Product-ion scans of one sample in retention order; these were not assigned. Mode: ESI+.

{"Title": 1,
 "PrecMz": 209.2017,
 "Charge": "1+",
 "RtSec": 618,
 "peak_mz": [99.1117, 111.1298, 113.1538, 124.1191, 133.1287, 135.1698, 137.1549, 139.0312, 147.1327, 149.0629, 151.1000, 152.1468, 153.1431, 167.1824, 167.9062, 173.1640, 177.2155, 180.9000, 182.2187, 191.1523, 192.2290, 206.2401],
 "I": [36, 22, 66, 109, 20, 51, 17, 149, 23, 384, 108, 295, 94, 274, 29, 74, 47, 89, 424, 999, 252, 35]}

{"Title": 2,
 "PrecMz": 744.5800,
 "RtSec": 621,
 "peak_mz": [133.0864, 134.0893, 177.1125, 311.2955, 312.2990, 313.3022, 355.3195],
 "I": [150, 26, 42, 983, 999, 180, 15]}

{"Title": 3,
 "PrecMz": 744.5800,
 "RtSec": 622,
 "peak_mz": [312.3404, 313.3179, 443.4297, 444.4265, 726.0212, 726.7015, 727.5718],
 "I": [279, 60, 11, 21, 117, 999, 521]}

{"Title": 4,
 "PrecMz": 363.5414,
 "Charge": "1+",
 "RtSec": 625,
 "peak_mz": [99.0513, 123.1609, 137.1533, 149.1542, 195.2173, 205.2122, 219.1991, 233.1848, 247.1499, 259.2828, 263.2569, 265.1510, 275.2581, 303.1678, 305.1808, 306.2420, 307.2439, 317.2941, 319.2630, 321.1944, 327.2715, 335.2926],
 "I": [459, 291, 245, 535, 533, 290, 236, 338, 999, 237, 203, 193, 228, 643, 905, 252, 731, 503, 341, 299, 405, 186]}

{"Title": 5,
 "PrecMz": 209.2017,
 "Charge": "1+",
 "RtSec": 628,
 "peak_mz": [109.1245, 113.1232, 119.1103, 121.1085, 123.1285, 124.1323, 133.1718, 138.1098, 139.1081, 149.0793, 152.1188, 153.1765, 163.0106, 167.1143, 181.1356, 182.2128, 182.9694, 191.1201],
 "I": [22, 66, 16, 59, 32, 41, 45, 48, 136, 345, 236, 36, 92, 272, 68, 269, 21, 999]}

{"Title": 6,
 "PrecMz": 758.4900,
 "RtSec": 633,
 "peak_mz": [281.0990, 374.2038, 407.3403, 429.1376, 439.2142, 503.1322, 505.1847, 539.3915, 540.2398, 576.5446, 625.6800, 697.3462, 698.6411, 699.9022, 700.9997, 702.3476, 723.4564, 726.6428, 739.7424, 740.5148, 741.4480, 749.9124],
 "I": [23, 229, 29, 32, 26, 87, 999, 27, 28, 41, 73, 41, 150, 311, 129, 81, 38, 25, 38, 119, 80, 25]}

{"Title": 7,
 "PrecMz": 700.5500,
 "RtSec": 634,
 "peak_mz": [133.0864, 177.1120, 311.2955, 312.2990, 313.3018],
 "I": [165, 32, 839, 999, 301]}

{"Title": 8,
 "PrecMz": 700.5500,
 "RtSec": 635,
 "peak_mz": [311.3417, 312.3542, 313.3499, 444.4286, 681.0356, 682.6467, 683.6132],
 "I": [240, 299, 97, 19, 10, 955, 999]}

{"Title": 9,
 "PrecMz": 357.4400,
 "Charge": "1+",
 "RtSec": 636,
 "peak_mz": [356.2924, 356.3522, 356.4343, 357.1487, 357.3065, 357.3471, 357.4401],
 "I": [10, 9, 129, 72, 7, 5, 999]}

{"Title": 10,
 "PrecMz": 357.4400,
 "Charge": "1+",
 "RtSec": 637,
 "peak_mz": [113.1269, 171.1185, 183.0778, 197.0909, 199.1502, 209.0813, 225.1479, 227.1549, 245.2011, 253.2173, 265.2089, 269.1866, 283.2390, 297.1632, 301.2249, 311.1625, 315.2895, 321.2634, 322.2378, 325.2249, 339.2013, 340.2920],
 "I": [130, 96, 81, 113, 89, 139, 156, 96, 139, 76, 150, 172, 103, 176, 80, 113, 97, 135, 80, 131, 999, 161]}

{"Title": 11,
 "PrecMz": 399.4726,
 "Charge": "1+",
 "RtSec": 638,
 "peak_mz": [101.0966, 104.0704, 115.0728, 121.0621, 123.0418, 143.0110, 146.0930, 147.0968, 160.1093, 181.0844, 183.0636, 195.1005, 199.0735, 209.0787, 211.0941, 213.0555, 255.1196, 267.1218, 299.1598, 306.8177, 311.1501, 381.3207],
 "I": [29, 37, 999, 33, 48, 61, 550, 135, 34, 43, 71, 29, 209, 46, 28, 262, 31, 111, 58, 23, 36, 36]}

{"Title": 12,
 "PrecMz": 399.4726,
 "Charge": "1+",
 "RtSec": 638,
 "peak_mz": [115.0664, 199.1356, 225.1812, 237.2605, 253.2102, 255.2918, 267.0915, 269.1097, 299.1716, 300.2248, 311.3546, 325.2763, 339.1207, 340.1501, 341.1734, 353.3801, 358.4394, 363.3377, 367.3137, 376.4225, 381.2121, 382.1916],
 "I": [183, 181, 47, 32, 33, 85, 73, 65, 999, 65, 180, 48, 120, 59, 68, 79, 569, 52, 34, 70, 336, 54]}

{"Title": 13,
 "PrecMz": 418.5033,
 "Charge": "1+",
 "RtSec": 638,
 "peak_mz": [117.0772, 357.4406, 358.3147, 375.4505, 376.4568, 377.4601],
 "I": [17, 216, 17, 70, 999, 207]}

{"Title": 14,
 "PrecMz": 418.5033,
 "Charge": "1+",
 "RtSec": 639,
 "peak_mz": [117.0375, 118.0403, 197.1036, 271.0891, 287.1250, 330.3594, 331.3486, 335.7322, 337.2715, 341.3406, 345.2224, 355.3121, 362.3420, 373.1815, 376.4578, 377.4349, 378.3956, 382.4446, 383.2819, 399.7477, 400.9767, 401.9984],
 "I": [46, 50, 24, 28, 23, 24, 34, 23, 23, 58, 23, 31, 23, 43, 999, 267, 26, 45, 76, 96, 582, 42]}

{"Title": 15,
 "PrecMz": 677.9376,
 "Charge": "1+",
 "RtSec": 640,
 "peak_mz": [350.3708, 358.4429, 359.4308, 376.3842, 551.4612, 619.4320, 659.5831, 660.5803, 661.5106],
 "I": [48, 999, 68, 85, 16, 15, 31, 25, 123]}

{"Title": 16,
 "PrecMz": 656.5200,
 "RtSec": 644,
 "peak_mz": [133.0863, 134.0897, 135.0912, 177.1121, 178.1172, 311.2955, 312.2989, 313.3020, 544.1863, 600.2595],
 "I": [111, 24, 10, 21, 17, 794, 999, 757, 11, 29]}

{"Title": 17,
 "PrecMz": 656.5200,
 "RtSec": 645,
 "peak_mz": [311.3829, 312.3490, 313.3391, 638.6543, 639.5729, 656.5220],
 "I": [117, 158, 91, 294, 999, 23]}

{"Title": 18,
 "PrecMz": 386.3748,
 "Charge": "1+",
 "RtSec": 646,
 "peak_mz": [132.1057, 181.1471, 224.1285, 237.1581, 239.9505, 255.1062, 256.0053, 279.1149, 323.1254, 326.2932, 327.2246, 328.2146, 329.2615, 331.2596, 341.2733, 345.1489, 350.2940, 351.2642, 358.3946, 368.2161, 369.2074, 371.9990],
 "I": [47, 83, 94, 53, 54, 142, 57, 42, 74, 109, 568, 92, 66, 103, 37, 120, 48, 103, 39, 352, 999, 40]}

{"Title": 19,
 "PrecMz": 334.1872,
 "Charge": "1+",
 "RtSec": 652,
 "peak_mz": [97.0643, 101.0803, 109.0735, 111.0858, 113.0430, 115.1075, 123.1526, 131.0623, 139.0645, 149.1376, 157.1673, 167.0924, 169.0974, 171.0547, 204.2250, 238.2410, 257.1068, 267.1586, 271.2104, 299.2513, 316.0692, 317.1524],
 "I": [185, 153, 132, 75, 111, 145, 117, 50, 57, 128, 57, 114, 148, 194, 61, 55, 61, 71, 95, 225, 197, 999]}

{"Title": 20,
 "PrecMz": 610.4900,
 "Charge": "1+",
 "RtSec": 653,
 "peak_mz": [311.3695, 592.8862, 593.5123],
 "I": [314, 101, 999]}

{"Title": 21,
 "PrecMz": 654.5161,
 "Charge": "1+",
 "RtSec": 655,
 "peak_mz": [177.0099, 311.2801, 371.1819, 443.3734, 455.2608, 469.3537, 593.4726, 594.3826, 636.8142, 637.5209, 638.3128],
 "I": [12, 320, 30, 16, 19, 77, 10, 11, 103, 999, 13]}

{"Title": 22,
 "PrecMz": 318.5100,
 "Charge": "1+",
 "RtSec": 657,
 "peak_mz": [317.7490, 318.5807],
 "I": [221, 999]}

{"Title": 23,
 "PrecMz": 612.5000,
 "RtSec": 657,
 "peak_mz": [133.0864, 134.0897, 135.0911, 177.1114, 311.2955, 312.2990, 313.3019],
 "I": [85, 29, 11, 18, 822, 999, 931]}

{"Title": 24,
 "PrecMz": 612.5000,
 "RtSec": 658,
 "peak_mz": [311.3660, 312.3531, 313.3179, 594.0331, 594.8646, 595.5206, 596.1484],
 "I": [79, 104, 84, 17, 120, 999, 15]}

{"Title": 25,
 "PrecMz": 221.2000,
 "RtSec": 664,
 "peak_mz": [123.0897, 142.9218, 147.1523, 159.2012, 163.1641, 165.1440, 175.1700, 179.1447, 193.0267, 203.2531, 204.1345],
 "I": [29, 33, 67, 30, 109, 86, 247, 159, 180, 999, 98]}

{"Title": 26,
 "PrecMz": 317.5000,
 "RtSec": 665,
 "peak_mz": [111.1441, 135.0729, 137.1618, 177.1152, 187.2308, 207.2151, 219.0860, 229.2645, 257.1404, 258.0090, 259.2404, 261.2405, 273.3132, 278.3207, 281.0025, 285.2126, 289.2557, 299.2727],
 "I": [961, 78, 81, 113, 86, 129, 71, 194, 606, 86, 127, 111, 103, 97, 124, 82, 110, 999]}

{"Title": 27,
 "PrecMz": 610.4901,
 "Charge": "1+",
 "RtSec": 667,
 "peak_mz": [311.3271, 327.2162, 355.1158, 592.8295, 593.5140],
 "I": [251, 13, 12, 103, 999]}

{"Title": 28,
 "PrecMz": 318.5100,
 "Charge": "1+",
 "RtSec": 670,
 "peak_mz": [96.0863, 97.1347, 118.1434, 133.1517, 140.1835, 155.0276, 157.1614, 159.0761, 219.8013, 232.8437, 243.3054, 254.8658, 271.3406, 287.3531, 301.3617, 315.6781],
 "I": [672, 395, 253, 310, 445, 291, 731, 999, 255, 636, 496, 376, 272, 676, 962, 355]}

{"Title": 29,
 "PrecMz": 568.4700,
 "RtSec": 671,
 "peak_mz": [133.0867, 189.8510, 203.8184, 223.2162, 250.2255, 276.8793, 284.9173, 303.3158, 311.2954, 312.2987, 313.3019, 421.2450, 433.8610, 455.0813, 493.4023],
 "I": [39, 20, 22, 20, 19, 21, 18, 21, 678, 960, 999, 22, 19, 24, 24]}

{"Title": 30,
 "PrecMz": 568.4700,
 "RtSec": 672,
 "peak_mz": [311.3614, 312.3768, 313.3302, 548.9266, 550.4929, 551.4692],
 "I": [75, 120, 54, 10, 999, 822]}

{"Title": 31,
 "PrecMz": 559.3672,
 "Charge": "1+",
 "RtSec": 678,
 "peak_mz": [253.1698, 311.2869, 371.3872, 387.3502, 401.2452, 427.1531, 429.3208, 471.1568, 474.2711, 475.2943, 485.3434, 496.9747, 499.4233, 501.2630, 503.2649, 513.4087, 515.2419, 523.2322, 541.3643, 542.3842, 550.4755, 552.6334],
 "I": [33, 36, 33, 30, 31, 41, 44, 49, 34, 33, 33, 32, 85, 91, 999, 41, 48, 46, 456, 141, 57, 61]}

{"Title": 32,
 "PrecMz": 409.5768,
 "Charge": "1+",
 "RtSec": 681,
 "peak_mz": [108.0893, 109.1027, 110.0678, 378.1737, 390.7323],
 "I": [64, 999, 31, 43, 27]}

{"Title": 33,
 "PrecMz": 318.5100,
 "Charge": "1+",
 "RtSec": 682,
 "peak_mz": [82.1149, 97.1236, 99.1104, 109.1478, 115.1447, 150.1805, 157.1291, 169.0801, 191.2432, 207.2564, 232.1450, 243.2016, 255.1621, 290.9651, 300.2542, 301.2337],
 "I": [134, 298, 213, 148, 188, 151, 309, 129, 214, 393, 91, 104, 334, 107, 388, 999]}

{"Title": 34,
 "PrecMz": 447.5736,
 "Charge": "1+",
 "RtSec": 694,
 "peak_mz": [104.0708, 105.0774, 128.0823, 147.0993, 148.1028],
 "I": [89, 32, 90, 999, 63]}

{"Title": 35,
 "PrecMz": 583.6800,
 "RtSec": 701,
 "peak_mz": [219.2098, 351.2032, 367.1549, 377.3038, 397.1941, 433.2090, 455.2270, 469.2804, 495.3565, 496.3271, 509.3140, 523.4021, 524.6504, 525.6741, 527.1512, 538.9373, 547.3015, 548.3210, 551.6162, 553.3999, 565.2935, 566.4630],
 "I": [172, 121, 150, 96, 186, 133, 203, 98, 210, 163, 250, 568, 198, 999, 126, 184, 525, 185, 339, 117, 574, 255]}

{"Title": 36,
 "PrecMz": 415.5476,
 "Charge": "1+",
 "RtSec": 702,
 "peak_mz": [115.0669, 116.0337],
 "I": [999, 11]}

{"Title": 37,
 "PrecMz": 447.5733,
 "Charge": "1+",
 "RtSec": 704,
 "peak_mz": [104.0708, 105.0774, 128.0823, 147.0993, 148.1028],
 "I": [89, 30, 82, 999, 100]}

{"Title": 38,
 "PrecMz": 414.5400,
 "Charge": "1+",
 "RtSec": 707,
 "peak_mz": [115.0699, 301.2631],
 "I": [999, 16]}

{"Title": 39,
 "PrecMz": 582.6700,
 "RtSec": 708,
 "peak_mz": [283.2161, 339.1221, 437.4506, 453.3517, 473.3533, 481.0365, 497.2115, 498.1188, 508.6022, 509.2843, 519.3102, 522.2949, 523.1887, 524.4709, 526.1917, 528.5746, 537.9733, 539.2610, 546.4239, 547.3804, 564.4510, 565.3680],
 "I": [84, 87, 84, 146, 91, 90, 208, 132, 82, 82, 113, 168, 265, 209, 259, 89, 80, 84, 81, 100, 497, 999]}

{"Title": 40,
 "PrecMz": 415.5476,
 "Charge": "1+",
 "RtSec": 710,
 "peak_mz": [115.1107, 116.0864],
 "I": [999, 69]}

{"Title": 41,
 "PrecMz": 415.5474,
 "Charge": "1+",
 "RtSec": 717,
 "peak_mz": [115.0989, 116.1392],
 "I": [999, 18]}

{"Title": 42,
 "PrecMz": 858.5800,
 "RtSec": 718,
 "peak_mz": [339.3530, 471.4492, 601.5837, 661.6744, 709.0889, 721.4911, 722.4327, 728.5891, 738.7321, 757.2674, 772.4593, 773.2419, 777.1249, 781.7331, 798.6914, 800.4896, 802.5302, 819.6389, 823.7230, 826.6427, 840.7238, 841.6591],
 "I": [642, 185, 201, 392, 169, 436, 168, 399, 171, 204, 258, 447, 220, 577, 395, 242, 254, 212, 269, 176, 618, 999]}

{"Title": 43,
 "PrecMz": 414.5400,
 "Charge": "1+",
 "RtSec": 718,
 "peak_mz": [104.0708, 105.0741, 114.0665, 115.0728, 128.0822, 129.0855, 146.0930, 147.0966, 148.0976, 285.2990, 286.3021, 301.1421, 302.1454],
 "I": [140, 35, 20, 385, 52, 22, 999, 378, 84, 25, 14, 16, 16]}

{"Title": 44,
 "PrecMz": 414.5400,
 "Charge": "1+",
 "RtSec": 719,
 "peak_mz": [114.1155, 115.0864, 146.1084, 147.1047],
 "I": [48, 999, 168, 82]}

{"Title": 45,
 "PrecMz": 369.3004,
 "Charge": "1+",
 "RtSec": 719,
 "peak_mz": [95.0858, 99.0441, 111.0443, 121.1015, 123.0420, 127.0393, 128.9542, 149.0452, 164.9219, 181.0840, 183.0640, 206.0930, 209.0791, 237.1100, 241.1207, 281.0528, 281.1363, 295.1519, 299.0587, 311.1809, 324.3286, 327.0791],
 "I": [25, 406, 23, 20, 21, 999, 16, 102, 13, 35, 25, 14, 58, 36, 14, 75, 60, 22, 32, 32, 21, 38]}

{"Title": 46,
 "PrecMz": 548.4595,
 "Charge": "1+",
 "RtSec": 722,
 "peak_mz": [317.2948, 358.2379, 375.2516, 416.1205, 418.2531, 448.8124, 453.1475, 463.1392, 464.1574, 487.5622, 488.4865, 489.4397, 490.5267, 504.3117, 505.1805, 512.2238, 513.3043, 529.4225, 530.5205, 531.3492, 539.1998, 539.9565],
 "I": [77, 77, 101, 75, 103, 79, 66, 215, 71, 79, 288, 226, 346, 74, 143, 64, 237, 295, 710, 999, 77, 75]}

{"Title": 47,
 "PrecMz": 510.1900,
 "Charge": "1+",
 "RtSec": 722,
 "peak_mz": [163.0615, 237.0802, 238.0809, 239.0769, 311.0999, 313.0967, 357.0713, 461.1388],
 "I": [19, 999, 357, 760, 18, 34, 13, 11]}

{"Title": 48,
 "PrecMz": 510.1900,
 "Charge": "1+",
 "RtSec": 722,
 "peak_mz": [237.0585, 238.0700, 239.0809, 313.0837, 461.1002, 461.8491],
 "I": [109, 48, 108, 17, 999, 22]}

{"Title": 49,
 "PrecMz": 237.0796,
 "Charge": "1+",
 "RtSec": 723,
 "peak_mz": [105.1273, 120.9979, 122.1570, 123.1543, 136.9384, 149.1898, 153.1832, 159.1747, 161.1932, 175.1642, 177.1819, 179.1684, 191.2388, 195.1856, 201.1247, 209.1354, 218.2647, 219.1678, 220.2375],
 "I": [50, 38, 26, 97, 35, 72, 25, 53, 50, 54, 146, 257, 141, 131, 60, 98, 66, 999, 96]}

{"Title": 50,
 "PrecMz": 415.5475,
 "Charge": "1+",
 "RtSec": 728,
 "peak_mz": [115.0466, 116.0385, 397.1669, 398.0716],
 "I": [999, 13, 18, 10]}

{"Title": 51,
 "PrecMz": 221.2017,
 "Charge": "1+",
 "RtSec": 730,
 "peak_mz": [111.1490, 123.1642, 125.0818, 133.1430, 147.1247, 151.1860, 152.0945, 161.1941, 163.1814, 175.2097, 177.2292, 179.1739, 193.1983, 203.1848],
 "I": [51, 84, 35, 55, 50, 55, 43, 219, 171, 166, 79, 145, 105, 999]}

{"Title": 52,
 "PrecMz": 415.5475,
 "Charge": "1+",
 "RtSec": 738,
 "peak_mz": [115.0334, 116.0256, 283.1666, 327.1453, 341.1803, 355.1515, 357.3068, 397.1889, 398.2714],
 "I": [999, 23, 19, 13, 11, 14, 16, 55, 23]}

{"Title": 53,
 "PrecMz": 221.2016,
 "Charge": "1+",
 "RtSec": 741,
 "peak_mz": [133.1692, 150.1770, 151.1404, 159.1186, 161.1837, 162.1558, 163.1835, 164.1381, 165.0792, 175.2122, 177.2204, 179.0868, 193.2138, 203.0962, 204.2268],
 "I": [49, 34, 103, 42, 76, 47, 117, 51, 130, 214, 35, 289, 89, 999, 124]}

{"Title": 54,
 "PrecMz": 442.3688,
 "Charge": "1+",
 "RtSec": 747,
 "peak_mz": [141.1559, 197.0262, 237.1224, 311.3243, 312.1884, 313.2776, 329.3854, 357.0963, 358.2677, 367.3574, 368.3378, 369.2061, 379.4496, 382.3715, 383.2474, 384.3516, 385.2750, 387.2995, 399.0152, 406.6676, 424.3402, 425.3426],
 "I": [64, 79, 87, 109, 71, 111, 79, 332, 71, 94, 122, 206, 71, 173, 164, 141, 135, 79, 143, 117, 999, 780]}

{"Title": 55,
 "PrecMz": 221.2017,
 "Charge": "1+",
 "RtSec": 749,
 "peak_mz": [113.1312, 123.0199, 124.1335, 133.0592, 137.0381, 145.1730, 147.1935, 149.1362, 161.1429, 163.1326, 165.1729, 175.1573, 177.1647, 179.1844, 193.2039, 203.1617, 204.1579, 205.2107],
 "I": [90, 83, 47, 100, 67, 54, 49, 86, 266, 206, 60, 197, 54, 120, 164, 999, 154, 40]}

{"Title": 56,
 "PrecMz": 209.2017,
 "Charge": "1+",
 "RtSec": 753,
 "peak_mz": [97.0981, 98.1191, 100.1256, 109.0995, 111.1303, 121.1456, 127.1067, 133.0603, 135.1562, 137.1830, 139.1806, 149.1551, 151.1706, 153.1657, 163.2036, 165.1568, 167.1742, 168.9653, 173.0779, 177.1864, 191.1388, 209.2039],
 "I": [8, 10, 57, 21, 10, 31, 14, 9, 42, 10, 121, 153, 44, 84, 35, 28, 124, 10, 33, 12, 516, 999]}

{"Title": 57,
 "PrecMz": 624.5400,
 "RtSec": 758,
 "peak_mz": [133.0648, 177.1310, 217.0758, 221.1001, 229.1602, 265.1469, 273.2251, 283.2664, 327.1829, 411.3601, 425.2903, 449.1881, 467.3427, 475.1578, 488.3792, 538.9994, 564.3463, 565.5856, 566.7463, 605.5414, 606.4444, 607.4343],
 "I": [54, 84, 34, 89, 37, 33, 141, 34, 685, 368, 87, 30, 999, 39, 35, 31, 61, 35, 58, 49, 157, 308]}

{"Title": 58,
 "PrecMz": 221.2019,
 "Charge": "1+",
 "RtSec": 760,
 "peak_mz": [113.0755, 119.1219, 125.0664, 133.1747, 149.0684, 151.1724, 161.1493, 162.1951, 164.1725, 165.1835, 175.1870, 179.2147, 193.1263, 203.1746],
 "I": [59, 63, 81, 55, 36, 89, 221, 37, 71, 63, 150, 208, 90, 999]}

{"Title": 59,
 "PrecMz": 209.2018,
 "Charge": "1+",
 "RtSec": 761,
 "peak_mz": [83.1180, 111.1523, 113.1396, 121.1499, 123.0776, 124.1527, 127.1126, 133.1771, 135.1103, 139.1070, 149.0783, 151.1044, 152.1667, 153.1566, 163.1381, 167.1436, 167.9909, 177.2244, 181.2226, 191.1448, 192.1976],
 "I": [27, 21, 67, 70, 34, 113, 27, 28, 115, 250, 432, 104, 327, 101, 60, 300, 39, 54, 79, 999, 170]}

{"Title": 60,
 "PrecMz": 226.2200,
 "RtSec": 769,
 "peak_mz": [72.0955, 86.0956, 98.0499, 114.1382, 123.1097, 126.1415, 141.1472, 150.1875, 155.1540, 156.0955, 166.1072, 167.1920, 168.1907, 180.1364, 190.2068, 193.2468, 198.0822, 208.1488, 209.0854, 226.2167],
 "I": [22, 189, 11, 8, 32, 10, 132, 76, 12, 7, 158, 269, 37, 23, 6, 8, 11, 139, 36, 999]}

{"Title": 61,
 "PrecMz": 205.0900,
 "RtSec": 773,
 "peak_mz": [83.0735, 93.0759, 104.1402, 109.1173, 111.0655, 116.1422, 119.0025, 121.0766, 135.0200, 144.1144, 145.0922, 147.1745, 149.1374, 159.1618, 161.1904, 163.0984, 165.0743, 176.1246, 177.1965, 187.1766, 188.1917, 203.1627],
 "I": [17, 24, 25, 50, 16, 30, 98, 22, 37, 47, 83, 265, 999, 205, 148, 585, 14, 64, 594, 557, 51, 16]}

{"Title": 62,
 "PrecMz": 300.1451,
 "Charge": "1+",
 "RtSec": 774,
 "peak_mz": [241.1146, 255.1675, 258.0943, 282.1533, 283.1736],
 "I": [129, 45, 84, 436, 999]}

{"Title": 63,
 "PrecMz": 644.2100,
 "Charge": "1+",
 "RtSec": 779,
 "peak_mz": [223.1438, 223.9897, 225.0969, 355.0523, 356.0527, 357.0537, 371.0858, 372.1145, 373.1111, 445.1646, 446.1145, 447.1372, 459.3073, 559.0858, 578.2474, 579.0787, 584.1633, 593.3688, 595.0292, 609.2639, 626.5135, 627.5306],
 "I": [73, 28, 61, 36, 32, 93, 135, 94, 223, 44, 25, 162, 45, 16, 17, 19, 26, 36, 999, 156, 59, 161]}

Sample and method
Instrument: LTQ Velos ETD
Method: LC-MS/MS lipidomics, positive mode
Run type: pooled QC
Data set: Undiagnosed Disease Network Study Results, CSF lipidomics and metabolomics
